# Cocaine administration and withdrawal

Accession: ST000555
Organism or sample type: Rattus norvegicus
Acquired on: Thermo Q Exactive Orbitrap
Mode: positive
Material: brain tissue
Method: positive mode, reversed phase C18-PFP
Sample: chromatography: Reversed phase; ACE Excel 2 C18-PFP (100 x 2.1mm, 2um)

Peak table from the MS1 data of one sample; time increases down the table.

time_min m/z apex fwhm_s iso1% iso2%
2.96 676.7 2.7e4 5 - -
2.97 651.4 8.7e4 3 - -
2.97 695.7 7.9e4 3 - -
2.97 722.1 7.4e4 4 - -
2.97 633.1 6.0e4 4 - -
2.97 671.6 4.4e4 4 - -
2.97 637.3 4.2e4 4 - -
2.97 741.0 3.4e4 6 - -
2.97 94.2 3.2e4 15 - -
2.97 560.1 2.8e4 4 - -
2.97 352.3 5.4e4 2 37 -
2.97 663.9 4.3e4 4 - -
2.97 660.7 4.1e4 5 - -
2.97 262.1 3.5e4 4 - -
2.97 510.3 3.0e4 4 - -
2.97 662.3 2.9e4 5 - -
2.97 873.3 2.9e4 4 - -
2.97 243.3 2.8e4 4 - -
2.97 667.8 2.8e4 3 - -
2.97 858.4 2.6e4 4 - -
2.98 609.1 1.1e5 4 - -
2.98 95.3 9.7e4 6 - -
2.98 650.9 9.5e4 4 - -
2.98 660.3 5.9e4 8 58 -
2.98 607.3 5.7e4 4 - -
2.98 841.3 5.5e4 2 - -
2.98 710.0 5.0e4 4 - -
2.98 874.3 4.0e4 3 - -
2.98 468.9 3.7e4 2 - -
2.98 725.7 3.5e4 2 - -
2.98 604.3 3.3e4 3 - -
2.99 637.9 9.7e4 2 - -
2.99 216.1 9.6e4 2 - -
2.99 583.5 8.7e4 2 - -
2.99 789.3 7.4e4 4 - -
2.99 279.2 7.3e4 3 - -
2.99 971.6 6.0e4 2 - -
2.99 630.6 5.2e4 8 - -
2.99 569.2 5.1e4 2 - -
2.99 612.1 5.0e4 4 - -
2.99 625.4 4.9e4 6 - -
2.99 633.9 4.9e4 3 - -
2.99 602.8 4.6e4 5 - -
2.99 605.7 4.4e4 5 - -
2.99 687.9 4.3e4 2 - -
2.99 632.1 4.0e4 5 - -
2.99 280.0 3.9e4 4 - -
2.99 611.2 3.8e4 3 - -
2.99 624.2 3.5e4 4 - -
2.99 535.1 3.5e4 2 - -
2.99 644.3 3.3e4 2 - -
2.99 840.6 3.2e4 4 - -
2.99 904.3 3.2e4 4 - -
2.99 559.4 3.2e4 4 - -
2.99 248.2 3.2e4 2 - -
2.99 836.9 3.1e4 5 - -
2.99 765.8 1.1e5 4 - -
2.99 711.3 1.1e5 3 - -
2.99 811.8 9.0e4 11 60 -
2.99 601.9 6.7e4 3 - -
2.99 611.6 5.9e4 3 - -
2.99 807.2 5.0e4 5 - -
2.99 801.9 4.9e4 2 - -
2.99 830.7 4.3e4 1 - -
2.99 852.6 3.8e4 5 - -
2.99 631.1 3.7e4 4 - -
2.99 701.4 3.5e4 3 - -
2.99 828.2 3.5e4 4 - -
2.99 859.3 3.2e4 7 - -
2.99 976.5 2.9e4 2 - -
2.99 92.5 2.7e4 9 - -
3.00 799.2 8.9e4 2 - -
3.00 755.1 7.5e4 4 - -
3.00 627.6 6.1e4 5 - -
3.00 583.1 5.5e4 2 - -
3.00 678.3 4.5e4 4 - -
3.00 836.6 3.7e4 2 - -
3.00 947.9 3.5e4 4 85 -
3.00 695.6 3.3e4 2 - -
3.00 971.2 2.8e4 4 - -
3.01 636.7 9.0e4 4 - -
3.01 792.9 8.3e4 4 - -
3.01 629.0 6.4e4 4 - -
3.01 784.1 5.5e4 7 - -
3.01 731.3 4.9e4 2 70 -
3.01 860.1 4.1e4 9 - -
3.01 869.7 3.9e4 2 - -
3.01 725.3 3.9e4 2 - -
3.01 225.2 3.7e4 3 - -
3.01 614.2 3.5e4 2 - -
3.01 713.1 3.2e4 2 - -
3.01 824.5 2.9e4 5 - -
3.01 536.2 2.7e4 7 - -
3.01 346.2 8.0e4 2 - -
3.01 612.9 6.1e4 4 - -
3.01 347.3 4.4e4 2 - -
3.01 923.3 4.0e4 2 - -
3.01 348.3 3.6e4 3 - -
3.01 593.7 3.3e4 5 - -
3.01 576.1 3.2e4 6 - -
3.01 830.2 3.2e4 4 76 -
3.01 773.4 3.0e4 4 - -
3.01 775.8 3.0e4 2 - -
3.01 734.4 2.6e4 2 - -
3.02 692.3 5.1e4 2 - -
3.02 958.4 4.6e4 4 - -
3.02 755.6 4.2e4 8 - -
3.02 571.4 3.4e4 5 - -
3.02 599.0 3.3e4 2 - -
3.02 739.9 2.7e4 7 - -
3.03 211.2 7.0e4 4 - -
3.03 666.3 4.6e4 3 - -
3.03 643.5 4.3e4 5 - -
3.03 808.3 3.9e4 13 - -
3.03 554.1 3.9e4 4 - -
3.03 693.2 3.7e4 8 - -
3.03 358.3 3.6e4 2 - -
3.03 844.9 3.5e4 2 - -
3.03 687.6 3.4e4 3 - -
3.03 833.5 3.3e4 6 - -
3.03 804.5 3.2e4 7 - -
3.03 707.8 7.2e4 4 - -
3.03 931.8 4.5e4 4 - -
3.03 657.2 4.4e4 4 - -
3.03 834.8 3.5e4 8 - -
3.03 837.5 3.1e4 8 - -
3.03 629.7 3.1e4 3 - -
3.03 749.1 2.9e4 5 - -
3.03 668.2 2.9e4 4 - -
3.03 802.8 2.9e4 5 - -
3.03 278.2 2.8e4 4 - -
3.04 788.3 9.0e4 7 - -
3.04 854.8 8.6e4 2 - -
3.04 548.6 7.8e4 3 - -
3.04 707.4 7.4e4 2 - -
3.04 776.6 7.0e4 5 - -
3.04 708.1 6.5e4 3 - -
3.04 772.7 6.2e4 3 - -
3.04 719.8 5.7e4 6 - -
3.04 790.1 5.2e4 4 - -
3.04 713.5 4.7e4 3 - -
3.04 566.5 3.9e4 3 - -
3.04 473.4 3.7e4 3 - -
3.04 724.8 3.2e4 2 - -
3.04 999.6 2.9e4 3 - -
3.04 936.0 2.7e4 4 - -
3.05 670.1 5.8e4 5 - -
3.05 550.2 5.8e4 2 - -
3.05 775.4 5.5e4 6 - -
3.05 778.5 4.7e4 7 - -
3.05 332.2 4.5e4 3 - -
3.05 791.7 2.9e4 6 - -
3.05 989.0 2.8e4 3 - -
3.06 578.6 9.6e4 3 31 -
3.06 742.2 7.0e4 4 - -
3.06 730.9 5.8e4 4 - -
3.06 787.9 4.9e4 5 - -
3.06 411.4 4.2e4 2 - -
3.06 867.3 3.2e4 6 - -
3.06 861.9 2.7e4 6 - -
3.06 982.2 6.3e4 3 - -
3.06 821.5 5.0e4 4 - -
3.06 812.3 4.8e4 4 - -
3.06 481.4 4.7e4 2 - -
3.06 792.4 3.4e4 5 - -
3.06 791.3 3.2e4 6 - -
3.06 273.2 3.1e4 5 - -
3.06 907.1 2.7e4 7 - -
3.06 975.4 2.7e4 8 - -
3.07 795.5 7.4e4 4 - -
3.07 788.6 6.5e4 6 - -
3.07 777.1 4.2e4 6 - -
3.07 623.1 4.2e4 3 - -
3.07 621.6 4.0e4 4 - -
3.07 459.3 3.6e4 2 - -
3.07 801.5 3.3e4 5 - -
3.07 748.1 3.0e4 4 - -
3.07 824.2 3.0e4 3 - -
3.07 807.7 2.8e4 9 - -
3.07 838.3 2.6e4 2 - -
3.08 877.7 6.8e4 4 - -
3.08 766.3 6.7e4 3 - -
3.08 877.0 5.4e4 4 - -
3.08 619.8 5.3e4 5 - -
3.08 816.6 5.2e4 5 - -
3.08 820.0 4.7e4 5 - -
3.08 802.4 4.5e4 5 - -
3.08 832.6 3.9e4 4 - -
3.08 948.4 3.7e4 6 - -
3.08 703.7 3.3e4 6 - -
3.08 611.0 3.2e4 3 - -
3.08 844.1 3.0e4 3 86 -
3.08 774.7 8.6e4 4 - -
3.08 931.3 6.5e4 4 - -
3.08 174.1 6.2e4 3 - -
3.08 738.0 4.8e4 4 - -
3.08 826.2 4.1e4 3 - -
3.08 652.6 3.4e4 3 - -
3.08 683.1 3.3e4 4 - -
3.08 924.9 3.2e4 4 - -
3.08 256.1 3.2e4 3 - -
3.08 654.7 3.2e4 4 - -
3.08 208.0 3.0e4 6 - -
3.08 797.9 2.7e4 2 - -
3.09 753.2 7.9e4 4 - -
3.09 817.8 7.2e4 4 49 -
3.09 378.2 6.5e4 3 23 -
3.09 750.1 6.0e4 3 - -
3.09 172.2 5.4e4 25 - -
3.09 854.3 4.6e4 4 - -
3.09 809.7 4.5e4 6 - -
3.09 745.9 4.4e4 2 72 -
3.09 693.9 4.3e4 3 - -
3.09 803.4 4.1e4 4 - -
3.09 620.4 3.5e4 5 - -
3.09 984.9 2.9e4 3 - -
3.09 671.3 2.7e4 5 - -
3.09 837.1 2.7e4 4 - -
3.10 156.1 7.3e4 3 - -
3.10 773.8 7.1e4 7 - -
3.10 727.1 6.3e4 6 - -
3.10 777.9 5.9e4 2 - -
3.10 796.6 5.2e4 4 - -
3.10 772.3 4.5e4 3 - -
3.10 654.0 3.7e4 3 - -
3.10 745.1 3.6e4 6 - -
3.10 968.5 3.5e4 4 - -
3.10 825.7 3.3e4 3 - -
3.10 847.1 3.1e4 3 - -
3.10 689.1 3.0e4 3 - -
3.10 690.9 3.0e4 6 - -
3.10 562.8 2.9e4 3 - -
3.10 848.5 2.9e4 9 - -
3.10 670.8 2.7e4 7 - -
3.10 828.6 1.1e5 3 - -
3.10 652.0 9.0e4 3 - -
3.10 659.8 7.9e4 2 - -
3.10 138.2 7.7e4 2 - -
3.10 648.7 6.9e4 3 - -
3.10 155.1 5.9e4 25 - -
3.10 799.6 5.1e4 4 - -
3.10 969.2 3.7e4 5 - -
3.10 842.1 3.5e4 2 - -
3.10 277.0 3.5e4 3 - -
3.10 864.5 3.0e4 5 59 -
3.10 863.4 3.0e4 1 - -
3.10 859.7 2.7e4 4 - -
3.11 658.3 1.1e5 3 62 -
3.11 726.8 1.0e5 3 - -
3.11 454.9 9.1e4 2 36 -
3.11 785.6 8.6e4 2 - -
3.11 607.9 7.7e4 4 42 -
3.11 684.4 7.6e4 2 - -
3.11 779.6 5.9e4 3 67 -
3.11 694.7 5.9e4 4 - -
3.11 267.2 5.8e4 3 - -
3.11 701.0 5.3e4 2 - -
3.11 565.5 4.4e4 4 - -
3.11 806.0 4.3e4 7 - -
3.11 827.7 4.0e4 6 - -
3.11 840.9 3.9e4 4 - -
3.11 853.5 3.4e4 5 - -
3.11 943.8 3.3e4 9 - -
3.11 912.0 3.1e4 2 - -
3.11 838.0 3.0e4 3 - -
3.11 996.3 2.9e4 6 - -
3.12 993.2 1.1e5 2 34 21
3.12 855.1 9.2e4 3 - -
3.12 605.9 9.1e4 3 - -
3.12 835.9 8.3e4 3 - -
3.12 449.1 7.0e4 2 - -
3.12 763.8 6.9e4 4 - -
3.12 773.3 6.3e4 3 52 -
3.12 565.1 6.0e4 2 - -
3.12 348.2 5.4e4 2 - -
3.12 824.6 5.2e4 3 - -
3.12 798.5 4.7e4 5 - -
3.12 692.3 4.5e4 3 - -
3.12 818.5 4.3e4 3 - -
3.12 804.0 4.0e4 3 - -
3.12 872.5 4.0e4 5 - -
3.12 914.1 3.8e4 3 - -
3.12 783.8 3.6e4 3 77 -
3.12 833.6 3.0e4 4 - -
3.12 564.2 2.9e4 4 - -
3.12 613.5 2.8e4 6 - -
3.12 631.7 2.7e4 5 - -
3.12 909.3 2.7e4 2 - -
3.12 759.5 5.4e4 4 - -
3.12 293.2 4.5e4 2 - -
3.12 638.0 4.3e4 5 - -
3.12 896.3 4.3e4 2 - -
3.12 681.7 3.7e4 3 - -
3.12 806.7 3.7e4 8 - -
3.12 671.9 3.5e4 4 63 -
3.12 825.0 3.2e4 6 - -
3.12 92.5 3.1e4 3 - -
3.13 597.1 9.9e4 2 20 -
3.13 908.8 6.3e4 3 - -
3.13 188.1 4.5e4 5 - -
3.13 847.8 3.5e4 5 - -
3.13 926.3 3.4e4 4 - -
3.14 894.9 1.1e5 3 63 -
3.14 748.2 6.3e4 3 - -
3.14 664.2 3.7e4 2 - -
3.14 761.8 3.5e4 2 - -
3.14 506.3 2.8e4 4 - -
3.14 728.0 2.8e4 8 - -
3.14 801.0 2.7e4 2 - -
3.14 216.2 3.9e4 11 - -
3.14 782.0 3.4e4 3 71 -
3.14 787.1 3.0e4 4 - -
3.14 830.0 2.8e4 5 - -
3.14 849.6 2.7e4 3 - -
3.14 766.1 2.7e4 3 - -
3.15 959.8 7.5e4 3 - -
3.15 715.8 6.7e4 3 - -
3.15 561.5 4.8e4 3 - -
3.15 594.3 4.6e4 3 50 -
3.15 688.6 4.5e4 4 - -
3.15 582.4 3.7e4 3 - -
3.15 228.1 3.5e4 8 - -
3.15 723.0 3.4e4 4 - -
3.15 841.7 2.8e4 8 - -
3.15 776.0 2.7e4 2 - -
3.16 894.6 6.1e4 3 - -
3.16 961.1 5.1e4 3 61 -
3.16 751.6 3.8e4 6 - -
3.16 131.2 3.4e4 32 - -
3.16 740.5 3.4e4 3 - -
3.16 982.3 3.2e4 3 - -
3.16 726.2 3.1e4 5 - -
3.16 603.1 4.3e4 3 - -
3.16 733.2 3.7e4 3 - -
3.16 359.3 3.3e4 2 - -
3.16 618.3 3.2e4 3 - -
3.16 805.0 2.9e4 3 - -
3.16 257.1 2.8e4 3 - -
3.16 725.6 2.7e4 5 - -
3.17 753.6 9.2e4 3 - -
3.17 688.1 4.1e4 4 - -
3.17 790.1 4.0e4 2 - -
3.17 734.2 3.4e4 5 - -
3.17 724.5 3.3e4 2 - -
3.17 826.5 3.2e4 5 - -
3.17 692.8 2.7e4 4 - -
3.17 690.2 2.6e4 2 - -
3.18 853.8 8.7e4 3 - -
3.18 792.2 6.4e4 3 - -
3.18 815.5 5.2e4 2 - -
3.18 176.1 3.0e4 21 - -
3.18 837.0 2.9e4 2 - -
3.18 503.2 2.8e4 2 - -
3.18 874.1 2.7e4 3 - -
3.18 867.4 2.7e4 5 - -
3.19 583.3 1.1e5 3 31 -
3.19 377.9 3.9e4 2 - -
3.19 792.7 3.8e4 9 - -
3.19 768.7 3.7e4 5 - -
3.19 712.5 3.3e4 7 - -
3.19 361.2 2.8e4 3 - -
3.19 174.1 1.0e5 3 - -
3.19 721.3 8.8e4 4 - -
3.19 763.1 8.5e4 3 59 -
3.19 191.1 4.3e4 5 - -
3.19 362.2 4.2e4 2 - -
3.19 881.0 3.6e4 3 - -
3.19 776.5 3.0e4 2 - -
3.20 621.4 9.6e4 3 - -
3.20 625.8 4.9e4 3 47 -
3.20 704.2 4.7e4 2 - -
3.20 313.2 4.0e4 3 - -
3.20 232.1 3.9e4 4 - -
3.20 250.1 3.5e4 2 - -
3.20 616.7 3.4e4 3 - -
3.20 755.1 3.2e4 3 - -
3.20 94.3 3.2e4 15 - -
3.20 747.6 3.1e4 6 - -
3.21 698.1 8.7e4 3 29 16
3.21 897.8 8.1e4 2 - -
3.21 626.1 5.5e4 3 - -
3.21 944.6 4.8e4 2 - -
3.21 704.7 3.9e4 4 - -
3.21 938.2 3.4e4 3 - -
3.21 784.8 3.0e4 4 - -
3.21 370.4 3.0e4 3 - -
3.21 810.2 3.0e4 6 - -
3.21 711.2 2.8e4 4 - -
3.21 495.2 5.2e4 2 - -
3.21 604.3 4.1e4 4 - -
3.21 496.3 4.0e4 2 - -
3.21 939.8 3.3e4 3 - -
3.21 939.0 3.3e4 4 - -
3.21 924.5 3.2e4 4 - -
3.21 923.3 3.2e4 3 - -
3.22 892.4 7.7e4 3 - -
3.22 912.0 5.5e4 4 - -
3.22 718.3 5.3e4 3 - -
3.22 669.1 4.3e4 4 - -
3.22 633.0 4.2e4 2 - -
